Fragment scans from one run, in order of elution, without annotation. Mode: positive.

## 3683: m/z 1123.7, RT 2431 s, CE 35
[994.6  706, 1037.6  404, 1065.6  9999, 1095.6  340, 1105.7  2517]

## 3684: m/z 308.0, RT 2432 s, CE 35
[175.1  825, 202.0  2705, 208.0  609, 209.1  832, 244.1  8686, 245.0  1232, 265.9  5351, 280.0  9999]

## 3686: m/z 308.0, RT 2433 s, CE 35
[175.0  815, 180.1  322, 202.0  2922, 208.1  793, 209.2  1039, 244.0  9218, 245.1  1230, 266.0  5263, 280.0  9999]

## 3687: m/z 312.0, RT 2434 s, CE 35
[177.1  616, 179.0  310, 204.0  2073, 206.0  1002, 209.1  371, 210.1  555, 211.1  696, 242.0  347, 245.3  447, 246.1  5585, 247.1  1302, 248.0  3288, 249.2  470, 269.1  329, 270.0  5361, 283.3  1313, 284.0  9999]

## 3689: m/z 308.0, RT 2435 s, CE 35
[175.1  947, 180.1  342, 202.0  2903, 208.1  812, 209.1  1008, 238.0  306, 244.1  9257, 245.1  1268, 265.9  5512, 280.0  9999]

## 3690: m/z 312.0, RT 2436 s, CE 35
[177.1  537, 204.0  1889, 206.0  928, 209.0  334, 210.1  500, 211.1  633, 242.1  309, 246.0  5991, 247.1  1114, 248.1  2932, 249.1  436, 269.3  350, 269.9  4907, 283.9  9999]

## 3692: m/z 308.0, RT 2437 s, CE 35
[175.1  832, 180.1  327, 202.0  2873, 208.1  850, 209.1  893, 238.0  305, 244.1  8691, 245.1  1130, 266.0  5229, 280.0  9999]

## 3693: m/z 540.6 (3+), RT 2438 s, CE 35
[327.2  2839, 395.2  842, 404.5  1694, 414.4  886, 419.4  1150, 420.1  798, 429.4  1445, 434.8  1697, 441.0  838, 472.1  1631, 472.9  1595, 480.6  1145, 482.5  2062, 483.3  1968, 491.3  2053, 494.9  879, 505.9  995, 518.8  951, 522.7  3681, 523.4  4953, 527.5  2308, 736.4  9999]

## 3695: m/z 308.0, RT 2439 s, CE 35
[175.0  845, 180.2  381, 202.0  2820, 208.1  801, 209.1  1030, 244.1  8857, 245.1  1505, 266.0  5405, 280.0  9999]

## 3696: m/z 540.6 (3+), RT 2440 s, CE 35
[327.2  1295, 405.2  968, 406.7  940, 429.3  692, 443.9  665, 449.2  754, 472.1  714, 472.8  671, 481.6  886, 482.8  795, 483.9  624, 495.3  1533, 505.9  1160, 522.4  639, 523.4  3864, 525.1  563, 527.3  883, 531.1  1124, 536.2  592, 555.4  568, 680.2  615, 736.4  9999]

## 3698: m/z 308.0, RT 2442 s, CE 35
[175.1  774, 202.0  2927, 208.1  604, 209.1  929, 244.0  8915, 245.1  1355, 266.0  5419, 280.0  9999]

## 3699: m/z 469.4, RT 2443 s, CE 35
[294.7  1765, 329.1  1255, 331.3  1612, 333.1  1666, 335.2  1736, 355.3  1638, 357.1  4719, 400.9  9320, 405.1  1595, 406.2  2057, 409.4  2361, 411.1  2116, 421.0  2522, 422.6  1805, 423.3  5390, 425.2  1937, 427.8  1293, 433.1  2438, 442.2  1398, 451.2  9999, 455.3  1622, 460.7  1698]

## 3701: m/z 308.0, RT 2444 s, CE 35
[175.0  779, 202.0  2783, 208.1  744, 209.2  838, 244.0  8803, 245.1  1172, 266.0  5034, 280.0  9999]

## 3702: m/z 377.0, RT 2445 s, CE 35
[308.0  2942, 309.0  9999]

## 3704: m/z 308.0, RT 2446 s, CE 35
[175.1  949, 180.1  327, 202.0  2820, 208.1  816, 209.1  830, 244.0  8920, 245.1  1149, 265.9  5390, 280.0  9999]

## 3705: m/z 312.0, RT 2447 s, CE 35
[177.1  539, 204.0  1824, 206.0  980, 210.1  470, 211.2  646, 246.0  5878, 247.1  1178, 248.1  2737, 249.1  374, 269.9  5195, 284.0  9999]

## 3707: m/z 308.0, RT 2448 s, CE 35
[175.0  858, 180.1  353, 202.0  2727, 208.1  814, 209.0  1008, 244.1  8803, 245.1  1096, 266.0  5595, 280.0  9999]

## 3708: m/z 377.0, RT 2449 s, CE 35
[308.0  3061, 309.0  9999]

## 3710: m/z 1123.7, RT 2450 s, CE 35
[994.6  760, 1037.7  424, 1065.6  9999, 1066.6  321, 1095.6  336, 1105.6  2458]

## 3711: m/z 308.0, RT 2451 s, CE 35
[175.0  883, 180.1  337, 202.1  2754, 208.1  756, 209.1  942, 244.0  9027, 245.1  1341, 266.0  5283, 280.0  9999]

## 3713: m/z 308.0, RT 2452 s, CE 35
[175.1  854, 180.0  309, 202.0  2771, 208.1  755, 209.1  981, 238.1  332, 244.0  8515, 245.1  1232, 266.0  5214, 280.0  9999]

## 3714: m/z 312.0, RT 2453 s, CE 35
[177.0  559, 203.9  1830, 206.0  991, 209.1  350, 210.1  536, 211.1  665, 242.1  305, 246.0  6205, 247.1  1239, 248.1  2998, 249.1  457, 269.9  5644, 283.2  908, 284.0  9999]

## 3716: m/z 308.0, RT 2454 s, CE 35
[175.1  889, 202.0  2710, 208.1  728, 209.2  813, 238.1  329, 244.1  8935, 245.1  1290, 266.0  5302, 280.0  9999]

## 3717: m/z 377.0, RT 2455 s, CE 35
[308.0  3161, 309.0  9999]

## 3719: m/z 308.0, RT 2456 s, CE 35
[175.1  905, 180.2  359, 202.0  2971, 208.1  885, 209.1  990, 244.1  8774, 245.1  1154, 266.0  5497, 280.0  9999]

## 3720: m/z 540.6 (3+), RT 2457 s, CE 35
[327.3  2761, 334.1  767, 370.2  756, 388.2  1127, 429.4  2069, 449.3  992, 466.7  715, 472.0  1177, 472.9  2001, 482.9  3337, 483.9  824, 491.2  4533, 495.0  2197, 497.1  777, 505.8  2639, 508.8  1507, 523.2  6508, 525.3  922, 531.3  1440, 735.6  3496, 736.5  9999, 780.6  854]

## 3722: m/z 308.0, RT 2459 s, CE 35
[175.0  917, 180.2  325, 202.1  2907, 208.0  741, 209.1  878, 238.1  366, 244.1  8920, 245.1  1243, 265.9  5371, 280.0  9999]

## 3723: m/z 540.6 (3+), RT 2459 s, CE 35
[429.4  864, 454.0  331, 456.2  330, 472.8  307, 482.8  712, 491.6  947, 497.7  401, 498.4  335, 505.9  619, 509.8  1412, 523.3  698, 527.4  441, 583.2  446, 680.1  914, 736.6  9999]

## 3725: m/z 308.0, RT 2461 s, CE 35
[175.0  879, 180.2  319, 202.1  2893, 208.1  781, 209.1  998, 238.0  364, 244.1  9164, 245.1  1304, 266.0  5654, 280.1  9999]

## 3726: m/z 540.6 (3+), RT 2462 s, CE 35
[272.0  939, 327.2  2081, 356.0  967, 379.2  1579, 405.0  1968, 426.3  1023, 429.3  2871, 440.2  1135, 441.5  965, 442.3  970, 453.9  2007, 472.9  1927, 509.0  1016, 512.6  1377, 519.3  912, 522.4  1063, 523.1  4126, 530.9  1040, 679.9  1003, 736.4  9999, 745.1  1305, 924.9  966]

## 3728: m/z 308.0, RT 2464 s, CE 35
[175.0  952, 180.1  363, 202.0  2976, 208.1  865, 209.1  962, 238.0  334, 244.1  9267, 245.1  1235, 265.9  5434, 280.0  9999]

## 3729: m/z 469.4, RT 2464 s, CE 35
[135.1  1522, 266.3  1262, 332.9  9433, 335.0  1399, 355.6  1736, 357.1  7392, 394.9  1599, 400.3  1481, 401.0  9999, 405.4  1575, 406.1  1451, 411.3  7870, 423.0  4065, 425.2  2106, 433.8  1345, 437.3  8964, 447.9  1881, 451.2  8847, 452.0  4160, 454.4  1615, 460.5  4118, 463.4  2619]

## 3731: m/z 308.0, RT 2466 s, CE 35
[175.0  839, 180.1  337, 202.1  2868, 208.1  745, 209.2  843, 238.0  309, 244.1  8803, 245.1  1254, 266.0  5278, 280.1  9999]

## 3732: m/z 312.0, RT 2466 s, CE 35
[177.1  483, 182.1  310, 204.0  1936, 206.0  911, 210.1  454, 211.1  608, 246.0  5356, 247.1  1071, 248.0  2783, 249.1  389, 269.9  5200, 284.0  9999]

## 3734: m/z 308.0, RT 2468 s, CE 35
[175.1  761, 202.0  2800, 208.1  771, 209.1  928, 238.0  337, 244.1  9296, 245.1  1196, 266.0  5366, 280.0  9999]

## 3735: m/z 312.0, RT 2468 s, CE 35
[176.9  531, 204.0  1583, 206.0  1116, 210.1  557, 211.1  609, 246.1  5449, 247.1  903, 248.1  2741, 249.1  443, 269.9  4736, 284.0  9999]

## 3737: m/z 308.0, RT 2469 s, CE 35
[175.0  930, 180.0  356, 202.0  2937, 208.1  688, 209.1  879, 238.1  301, 244.1  8739, 245.1  1182, 265.9  5493, 280.0  9999]

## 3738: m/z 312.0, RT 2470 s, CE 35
[177.0  537, 204.0  1780, 206.0  839, 209.1  333, 210.1  516, 211.1  610, 242.1  355, 246.1  5283, 247.1  1070, 248.1  2905, 249.1  432, 269.9  5156, 284.0  9999]

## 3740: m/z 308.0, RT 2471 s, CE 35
[175.1  802, 180.2  412, 202.0  2927, 208.1  729, 209.2  911, 238.0  301, 244.0  8651, 245.1  1254, 266.0  5351, 280.0  9999]

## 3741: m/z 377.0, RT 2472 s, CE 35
[308.1  3652, 309.0  9999]

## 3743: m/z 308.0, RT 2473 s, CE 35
[175.0  756, 180.1  303, 202.0  2795, 208.1  756, 209.1  889, 238.0  325, 244.1  8627, 245.1  1109, 266.0  5668, 280.0  9999]

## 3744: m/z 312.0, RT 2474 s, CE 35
[177.1  546, 204.0  1968, 206.0  933, 209.2  387, 210.1  603, 211.1  694, 246.0  6147, 247.1  1434, 248.1  3198, 249.2  506, 269.9  5727, 283.3  1440, 284.0  9999]

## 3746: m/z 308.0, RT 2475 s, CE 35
[175.0  912, 180.1  366, 202.0  3000, 208.1  774, 209.2  864, 238.1  310, 244.0  9120, 245.1  1432, 266.0  5473, 280.0  9999]

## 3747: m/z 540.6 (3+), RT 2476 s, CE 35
[327.2  2276, 339.8  1310, 347.2  849, 405.0  1523, 424.5  627, 429.3  1852, 435.8  601, 466.5  711, 473.0  2324, 482.2  804, 483.0  1638, 489.4  662, 491.1  1789, 497.9  1263, 504.7  956, 512.7  850, 519.4  730, 522.5  1463, 523.2  4765, 527.6  687, 530.9  616, 736.4  9999]

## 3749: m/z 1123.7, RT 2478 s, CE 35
[994.6  752, 1037.6  418, 1065.6  9999, 1066.7  409, 1095.7  385, 1105.6  2398]

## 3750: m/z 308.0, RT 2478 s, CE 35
[174.9  884, 202.0  2900, 208.1  832, 209.1  907, 244.1  9066, 245.1  1285, 266.0  5331, 280.0  9999]

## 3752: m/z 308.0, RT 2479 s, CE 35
[175.1  931, 180.1  334, 202.1  2710, 208.1  801, 209.1  850, 244.0  8568, 245.1  1277, 266.0  5551, 280.0  9999]

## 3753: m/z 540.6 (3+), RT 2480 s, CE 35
[327.4  4206, 404.7  1380, 427.2  784, 429.3  1983, 435.6  2174, 438.3  671, 471.8  1985, 472.9  2387, 476.9  750, 483.1  1655, 495.1  1628, 505.9  1583, 507.6  1284, 509.0  1037, 522.6  1014, 523.2  6049, 527.5  995, 530.9  1127, 532.0  981, 680.1  2074, 727.8  645, 736.3  9999]

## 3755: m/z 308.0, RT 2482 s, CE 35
[175.0  821, 180.1  301, 202.0  2780, 208.1  712, 209.1  857, 244.1  8476, 245.1  1280, 266.1  4978, 280.0  9999]

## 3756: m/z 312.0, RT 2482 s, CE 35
[177.0  617, 204.0  1944, 206.1  1118, 209.1  310, 210.1  532, 211.1  580, 246.0  6093, 247.1  1160, 248.1  2988, 249.1  407, 269.9  5410, 283.3  649, 284.0  9999]

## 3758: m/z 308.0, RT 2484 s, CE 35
[175.0  843, 180.1  304, 202.0  2859, 208.1  699, 209.2  843, 244.1  8671, 245.1  1236, 266.0  5414, 280.0  9999]

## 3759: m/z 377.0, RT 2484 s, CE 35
[308.0  2986, 309.0  9999]

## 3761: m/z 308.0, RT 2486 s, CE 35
[175.0  856, 202.0  2925, 208.1  776, 209.1  975, 238.1  310, 244.0  8866, 245.1  1224, 266.0  5205, 280.0  9999]

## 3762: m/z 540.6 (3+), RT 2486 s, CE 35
[267.3  829, 327.2  4624, 404.7  1243, 429.3  1001, 439.2  994, 453.6  1721, 469.0  880, 471.9  1482, 472.9  1272, 476.3  785, 481.0  970, 483.0  2522, 491.2  1218, 497.8  1271, 511.0  854, 522.1  1041, 523.2  3308, 531.3  2341, 626.4  943, 679.5  1149, 723.1  828, 736.4  9999]

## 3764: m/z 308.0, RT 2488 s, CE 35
[175.0  771, 180.2  316, 202.0  2778, 208.1  692, 209.1  851, 238.1  308, 244.1  8734, 245.1  1202, 265.9  5385, 280.0  9999]

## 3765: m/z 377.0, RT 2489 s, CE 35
[308.0  2793, 309.0  9999]

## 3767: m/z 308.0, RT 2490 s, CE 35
[175.0  844, 202.0  2842, 208.1  720, 209.1  930, 244.0  9042, 245.1  1286, 266.0  5307, 280.0  9999]

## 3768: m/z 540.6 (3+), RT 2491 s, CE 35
[232.2  694, 285.3  746, 297.5  683, 327.3  2949, 361.4  710, 368.1  701, 405.0  1645, 429.2  4487, 472.8  2771, 482.9  3015, 496.9  676, 505.3  951, 505.9  953, 509.7  2136, 523.3  2113, 527.5  2164, 531.3  1117, 679.3  1150, 735.3  759, 736.3  9999, 737.0  662, 808.6  738]

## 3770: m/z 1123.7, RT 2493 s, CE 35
[994.6  761, 1037.6  405, 1065.6  9999, 1066.7  361, 1095.6  398, 1105.6  2351]

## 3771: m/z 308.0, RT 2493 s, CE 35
[175.0  809, 180.0  348, 202.0  2795, 208.1  713, 209.1  948, 244.1  8959, 245.1  1241, 265.9  5151, 280.0  9999]

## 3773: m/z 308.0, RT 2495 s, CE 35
[175.0  965, 180.2  329, 202.0  2883, 208.1  796, 209.1  994, 244.1  8920, 245.1  1297, 265.9  5419, 280.0  9999]

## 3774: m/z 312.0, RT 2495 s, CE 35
[177.0  604, 179.0  329, 204.0  1897, 206.1  1037, 210.1  473, 211.1  568, 246.0  6152, 247.1  1090, 248.0  2927, 249.1  471, 269.4  639, 270.1  4853, 283.3  1001, 284.0  9999]

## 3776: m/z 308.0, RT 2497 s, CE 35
[174.9  787, 180.1  379, 202.0  2778, 208.1  799, 209.1  956, 216.0  334, 238.0  347, 244.1  9101, 245.1  1151, 265.9  5580, 280.0  9999]

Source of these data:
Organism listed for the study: Hevea brasiliensis
MS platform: LTQ-FT (Thermo Fisher Scientific)
This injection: organism: Hevea brasiliensis; isolate: KDRI2022_MSR1_SSP002; tissue: leaf
Dataset: Hevea brasiliensis leaf metabolite analysis
